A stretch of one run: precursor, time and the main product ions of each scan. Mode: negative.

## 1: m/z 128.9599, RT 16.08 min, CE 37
#1 108.0565/96
#2 111.3260/100
#3 111.9098/97
#4 117.8881/95

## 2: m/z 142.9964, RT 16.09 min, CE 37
#1 66.8105/11
#2 72.4244/14
#3 74.5650/9
#4 75.0089/100
#5 75.3000/9
#6 88.8044/8

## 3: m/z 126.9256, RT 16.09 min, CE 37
#1 126.9053/100

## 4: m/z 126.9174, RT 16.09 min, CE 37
#1 126.9053/100
#2 127.0496/1

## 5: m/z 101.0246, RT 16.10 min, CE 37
#1 84.9514/100

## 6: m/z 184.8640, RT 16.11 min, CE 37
#1 126.9054/100
#2 150.8113/3
#3 161.0951/3
#4 184.8643/39

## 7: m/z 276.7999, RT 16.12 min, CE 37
#1 126.9054/100
#2 276.8002/75

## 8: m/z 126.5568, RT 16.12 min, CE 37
#1 126.9054/100
#2 127.0497/1

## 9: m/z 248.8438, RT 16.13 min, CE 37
#1 98.9493/100
#2 112.9859/7
#3 126.9054/10
#4 248.8439/16

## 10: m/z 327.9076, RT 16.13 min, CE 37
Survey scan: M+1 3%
#1 126.9052/100

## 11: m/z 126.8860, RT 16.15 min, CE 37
#1 126.9054/100

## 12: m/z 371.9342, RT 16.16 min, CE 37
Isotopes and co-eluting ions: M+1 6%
#1 126.9053/100

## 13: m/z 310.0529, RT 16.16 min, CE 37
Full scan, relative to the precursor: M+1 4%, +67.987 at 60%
#1 100.9659/13
#2 102.0564/74
#3 126.9052/100
#4 145.8462/14
#5 145.8581/16
#6 170.0438/66
#7 174.0778/64
#8 174.2150/15
#9 265.7928/15
#10 306.9536/14

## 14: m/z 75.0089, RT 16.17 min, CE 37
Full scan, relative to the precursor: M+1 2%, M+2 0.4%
#1 72.9934/6
#2 75.0089/100

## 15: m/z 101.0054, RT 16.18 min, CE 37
#1 84.9516/100
#2 101.0055/18

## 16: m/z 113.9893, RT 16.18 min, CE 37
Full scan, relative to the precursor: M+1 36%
#1 51.4310/100
#2 85.0609/92

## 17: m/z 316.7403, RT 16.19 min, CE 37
#1 56.2401/2
#2 60.7199/2
#3 65.4933/2
#4 87.3750/2
#5 112.9861/25
#6 122.3691/2
#7 126.9056/20
#8 316.7404/100

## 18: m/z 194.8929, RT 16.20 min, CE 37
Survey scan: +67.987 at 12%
#1 126.9054/100
#2 194.8937/3

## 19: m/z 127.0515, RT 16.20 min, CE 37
#1 126.9054/100
#2 127.0492/1

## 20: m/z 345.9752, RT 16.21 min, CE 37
#1 64.0527/38
#2 100.9464/100
#3 126.0875/48
#4 179.0418/47
#5 235.7506/39
#6 294.3110/40

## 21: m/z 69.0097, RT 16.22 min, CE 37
#1 56.3258/81
#2 69.0097/100

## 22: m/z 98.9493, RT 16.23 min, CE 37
#1 82.9545/4
#2 98.9494/100

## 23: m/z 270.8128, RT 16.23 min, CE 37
#1 71.7541/5
#2 126.9054/100
#3 270.8132/3

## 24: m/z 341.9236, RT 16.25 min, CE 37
#1 58.6823/2
#2 59.6343/2
#3 59.6676/2
#4 64.1111/2
#5 67.1650/3
#6 72.1238/3
#7 72.1272/4
#8 74.8460/2
#9 78.6098/3
#10 96.7468/3
#11 110.8567/2
#12 126.9054/100
#13 170.5231/2

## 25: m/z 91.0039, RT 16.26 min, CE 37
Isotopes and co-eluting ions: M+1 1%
#1 64.6144/67
#2 70.3965/55
#3 72.4040/100
#4 80.7543/70

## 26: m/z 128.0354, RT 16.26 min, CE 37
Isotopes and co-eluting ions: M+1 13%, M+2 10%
#1 50.1286/16
#2 57.5686/16
#3 72.4286/26
#4 74.5961/17
#5 103.7870/17
#6 128.0358/100

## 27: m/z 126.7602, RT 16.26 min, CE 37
#1 126.9054/100

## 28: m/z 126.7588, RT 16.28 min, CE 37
#1 126.9054/100

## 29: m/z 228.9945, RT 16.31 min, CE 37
#1 50.7983/86
#2 57.7808/89
#3 70.2054/75
#4 79.6125/80
#5 85.0294/100
#6 108.9172/68
#7 143.7250/72

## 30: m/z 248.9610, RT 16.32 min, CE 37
#1 98.9493/100
#2 112.9860/8
#3 126.9054/10

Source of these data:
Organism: Mus musculus
Mass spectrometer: Thermo Q Exactive Plus Orbitrap
Preparation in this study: Hepatocytes extracted on dry ice with 80:20 methanol:water, dried, reconstituted in acetonitrile:methanol:water; mixed mode HILICpak VT50 2D column, Q Exactive Plus, negative ESI, full MS 65-975 m/z.
Genotype: wild type
Treatment: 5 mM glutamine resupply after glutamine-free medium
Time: 60 min after glutamine
Material: primary hepatocytes
Sample: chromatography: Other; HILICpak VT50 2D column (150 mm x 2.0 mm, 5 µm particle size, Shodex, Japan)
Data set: GLS2KO vs WT mouse hepatocytes
Repository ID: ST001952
